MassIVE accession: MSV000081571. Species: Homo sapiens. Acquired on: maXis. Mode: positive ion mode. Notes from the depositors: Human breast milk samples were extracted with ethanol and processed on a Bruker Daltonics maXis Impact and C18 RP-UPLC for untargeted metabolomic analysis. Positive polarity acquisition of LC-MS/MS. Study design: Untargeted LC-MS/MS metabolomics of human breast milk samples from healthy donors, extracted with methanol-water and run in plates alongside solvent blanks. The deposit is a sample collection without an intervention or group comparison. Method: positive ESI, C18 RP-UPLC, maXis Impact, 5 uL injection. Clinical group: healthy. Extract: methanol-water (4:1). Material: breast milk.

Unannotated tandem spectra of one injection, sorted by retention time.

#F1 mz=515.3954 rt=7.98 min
Mz=331.2141 height=1000
Mz=223.0497 height=926
Mz=350.2564 height=785
Mz=231.1407 height=757
Mz=387.2417 height=749
Mz=313.2065 height=552
Mz=167.0250 height=401
Mz=350.7563 height=370
Mz=149.0122 height=342
Mz=405.2516 height=336
Mz=313.2739 height=237
Mz=295.1957 height=228
Mz=332.2194 height=195
Mz=349.2288 height=178
Mz=112.0262 height=175
Mz=239.2359 height=171
Mz=240.1494 height=168
Mz=351.2564 height=153
Mz=388.2394 height=142
Mz=351.7622 height=109
Mz=121.0311 height=100
Mz=333.2312 height=81
Mz=296.1990 height=78
Mz=109.0994 height=75
Mz=406.2548 height=71
Mz=185.0360 height=68
Mz=241.0589 height=63
Mz=192.0274 height=59
Mz=131.0013 height=58
Mz=409.2490 height=58
Mz=224.0530 height=56
Mz=212.1334 height=55
Mz=314.2028 height=52
Mz=313.7569 height=52
Mz=369.2311 height=49
Mz=193.0359 height=48

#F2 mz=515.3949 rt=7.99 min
Mz=331.2149 height=1000
Mz=223.0483 height=749
Mz=350.2568 height=717
Mz=387.2387 height=651
Mz=231.1415 height=593
Mz=313.2048 height=408
Mz=350.7568 height=312
Mz=405.2535 height=302
Mz=295.1985 height=228
Mz=131.0008 height=216
Mz=167.0249 height=209
Mz=112.0261 height=133
Mz=149.0159 height=123
Mz=240.1450 height=113
Mz=349.2262 height=107
Mz=332.2234 height=100
Mz=388.2464 height=96
Mz=313.2742 height=92
Mz=351.2545 height=89
Mz=333.2234 height=84
Mz=296.1971 height=74
Mz=232.1430 height=69
Mz=109.1039 height=69
Mz=194.1237 height=66
Mz=406.2550 height=65
Mz=351.7633 height=51
Mz=185.0293 height=48
Mz=227.0440 height=45
Mz=149.0969 height=42
Mz=237.2929 height=39
Mz=212.1367 height=38
Mz=231.2569 height=36
Mz=235.1321 height=35
Mz=332.2589 height=34
Mz=142.9364 height=34
Mz=180.9772 height=33

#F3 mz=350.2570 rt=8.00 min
Mz=331.2129 height=1000
Mz=313.2045 height=292
Mz=313.2743 height=215
Mz=149.0129 height=184
Mz=223.0555 height=170
Mz=189.0031 height=145
Mz=167.0204 height=140
Mz=95.0880 height=134
Mz=307.1334 height=121
Mz=174.9902 height=117
Mz=239.2390 height=111
Mz=295.1911 height=107
Mz=131.0043 height=105
Mz=109.1074 height=95
Mz=332.2102 height=85
Mz=202.0678 height=82
Mz=161.0113 height=76
Mz=98.9741 height=70
Mz=161.0557 height=70
Mz=201.1822 height=68
Mz=262.0770 height=67
Mz=185.0128 height=65
Mz=257.2480 height=65
Mz=195.0712 height=63
Mz=142.9921 height=62
Mz=159.0924 height=62
Mz=145.0657 height=61
Mz=151.0187 height=60
Mz=265.0183 height=60
Mz=143.1035 height=60
Mz=224.0518 height=59
Mz=334.2129 height=59
Mz=332.7366 height=58
Mz=110.1068 height=57
Mz=311.2021 height=56
Mz=223.1192 height=54

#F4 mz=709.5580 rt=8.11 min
Mz=379.2812 height=1000
Mz=353.2656 height=458
Mz=380.2851 height=228
Mz=354.2697 height=86
Mz=381.2867 height=48

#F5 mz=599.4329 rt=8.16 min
Mz=337.2047 height=1000
Mz=319.1931 height=252
Mz=355.2144 height=250
Mz=338.2090 height=224
Mz=320.2000 height=47
Mz=339.2361 height=35
Mz=321.2280 height=32
Mz=339.2099 height=32
Mz=357.2392 height=22

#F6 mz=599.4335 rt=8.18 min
Mz=337.2046 height=1000
Mz=355.2147 height=235
Mz=319.1945 height=174
Mz=338.2094 height=173
Mz=321.2249 height=28
Mz=356.2178 height=27
Mz=320.1939 height=22
Mz=339.2222 height=21
Mz=360.2194 height=21

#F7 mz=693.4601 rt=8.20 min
Mz=337.1661 height=1000
Mz=339.1610 height=291
Mz=189.0045 height=214
Mz=337.1049 height=187
Mz=239.0567 height=167
Mz=338.1650 height=140
Mz=203.0215 height=133
Mz=185.0111 height=109
Mz=227.0376 height=107
Mz=335.1608 height=102
Mz=199.0244 height=98
Mz=225.0418 height=88
Mz=211.0280 height=81
Mz=170.9902 height=77
Mz=241.0541 height=76
Mz=334.1661 height=76
Mz=209.0854 height=74
Mz=255.0781 height=70
Mz=355.1919 height=69
Mz=245.0315 height=67
Mz=333.1370 height=64
Mz=267.0891 height=60
Mz=691.4756 height=59
Mz=413.2193 height=59
Mz=187.0063 height=58
Mz=229.0359 height=57
Mz=265.0724 height=54
Mz=193.0514 height=53
Mz=213.0405 height=53
Mz=356.1888 height=52
Mz=167.0372 height=50
Mz=197.0036 height=48
Mz=195.0729 height=47
Mz=181.0498 height=44
Mz=336.1530 height=43
Mz=379.2763 height=43

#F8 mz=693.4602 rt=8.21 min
Mz=337.1657 height=1000
Mz=337.1043 height=457
Mz=339.1631 height=335
Mz=189.0051 height=312
Mz=355.1915 height=256
Mz=225.0412 height=236
Mz=338.1711 height=224
Mz=413.2155 height=153
Mz=335.1520 height=152
Mz=267.0923 height=140
Mz=338.1042 height=132
Mz=411.2214 height=115
Mz=203.0179 height=109
Mz=356.1902 height=109
Mz=185.0079 height=104
Mz=239.0619 height=103
Mz=181.0526 height=91
Mz=241.0530 height=90
Mz=253.0742 height=89
Mz=340.1617 height=86
Mz=184.0702 height=82
Mz=213.0401 height=78
Mz=336.1552 height=75
Mz=233.0797 height=72
Mz=243.0501 height=70
Mz=233.0319 height=66
Mz=213.0035 height=63
Mz=334.1671 height=62
Mz=231.0118 height=62
Mz=245.0503 height=59
Mz=185.0767 height=58
Mz=414.2322 height=57
Mz=354.1900 height=56
Mz=319.1906 height=56
Mz=195.0643 height=55
Mz=255.0541 height=55

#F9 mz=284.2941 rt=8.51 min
Mz=284.2912 height=1000
Mz=107.0887 height=240
Mz=135.1160 height=221
Mz=200.1983 height=178
Mz=202.8646 height=134
Mz=109.1040 height=112
Mz=134.0942 height=104
Mz=240.1247 height=100
Mz=246.9054 height=98
Mz=215.8844 height=93
Mz=149.0538 height=77
Mz=282.1596 height=76
Mz=135.1389 height=75
Mz=254.8926 height=70
Mz=189.1008 height=68
Mz=204.8640 height=68
Mz=220.8674 height=68
Mz=103.0531 height=68
Mz=116.9697 height=63
Mz=161.0933 height=62
Mz=228.9065 height=61
Mz=210.8848 height=59
Mz=186.0832 height=58
Mz=194.8678 height=58
Mz=136.0693 height=58
Mz=192.8752 height=58
Mz=256.1750 height=57
Mz=181.1600 height=56
Mz=153.1306 height=54
Mz=215.0681 height=54
Mz=225.0719 height=52

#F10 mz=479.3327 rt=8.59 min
Mz=479.3325 height=1000
Mz=285.2431 height=190
Mz=195.0985 height=147
Mz=153.9944 height=96
Mz=149.0090 height=89
Mz=251.1240 height=84
Mz=175.8728 height=81
Mz=229.2154 height=78
Mz=204.0195 height=77
Mz=266.9221 height=74
Mz=212.8995 height=70
Mz=191.8726 height=64
Mz=383.0554 height=60
Mz=143.9705 height=59
Mz=139.0045 height=55
Mz=251.0397 height=55
Mz=354.9748 height=55
Mz=214.8970 height=54
Mz=290.9155 height=53
Mz=317.8209 height=53
Mz=195.9815 height=52
Mz=200.9761 height=51
Mz=156.0130 height=50
Mz=283.9427 height=49
Mz=157.8614 height=49
Mz=204.0033 height=48
Mz=209.0465 height=48
Mz=280.9390 height=48
Mz=202.0127 height=47
Mz=182.0339 height=46
Mz=274.9688 height=46
Mz=196.0083 height=45
Mz=143.9497 height=44
Mz=299.0643 height=43
Mz=320.9869 height=43
Mz=252.0531 height=43

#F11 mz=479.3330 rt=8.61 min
Mz=479.3327 height=1000
Mz=195.0974 height=150
Mz=197.9829 height=107
Mz=226.8977 height=94
Mz=285.2430 height=93
Mz=153.9897 height=90
Mz=160.9940 height=74
Mz=335.0435 height=69
Mz=476.3267 height=67
Mz=167.9703 height=66
Mz=204.0395 height=64
Mz=224.9145 height=64
Mz=436.1141 height=63
Mz=148.9937 height=62
Mz=334.9662 height=62
Mz=142.9837 height=59
Mz=262.9015 height=58
Mz=299.0677 height=58
Mz=310.9322 height=55
Mz=168.9750 height=54
Mz=280.9428 height=54
Mz=155.0167 height=52
Mz=165.9875 height=52
Mz=307.9685 height=52
Mz=168.0128 height=51
Mz=270.9440 height=51
Mz=266.9251 height=50
Mz=258.0726 height=49
Mz=196.0061 height=49
Mz=243.9810 height=48
Mz=180.0031 height=47
Mz=91.0521 height=46
Mz=247.9104 height=46
Mz=285.9743 height=46
Mz=337.0694 height=46
Mz=320.9679 height=45

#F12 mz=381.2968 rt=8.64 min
Mz=189.0051 height=1000
Mz=174.9889 height=938
Mz=185.0120 height=852
Mz=381.2960 height=644
Mz=167.0375 height=442
Mz=143.0006 height=418
Mz=170.9958 height=386
Mz=199.0259 height=385
Mz=181.0508 height=317
Mz=155.0169 height=288
Mz=203.0224 height=285
Mz=191.0011 height=267
Mz=161.0102 height=260
Mz=153.0195 height=254
Mz=130.9987 height=251
Mz=195.0668 height=243
Mz=140.9881 height=221
Mz=187.0065 height=211
Mz=157.0155 height=201
Mz=145.0130 height=187
Mz=171.0340 height=182
Mz=165.0202 height=161
Mz=172.9915 height=160
Mz=201.0169 height=156
Mz=176.9892 height=156
Mz=179.0347 height=147
Mz=112.9890 height=147
Mz=158.9759 height=141
Mz=190.0101 height=136
Mz=221.0839 height=129
Mz=211.0702 height=127
Mz=158.9925 height=122
Mz=177.0227 height=118
Mz=116.9840 height=115
Mz=166.9981 height=115
Mz=217.0389 height=114
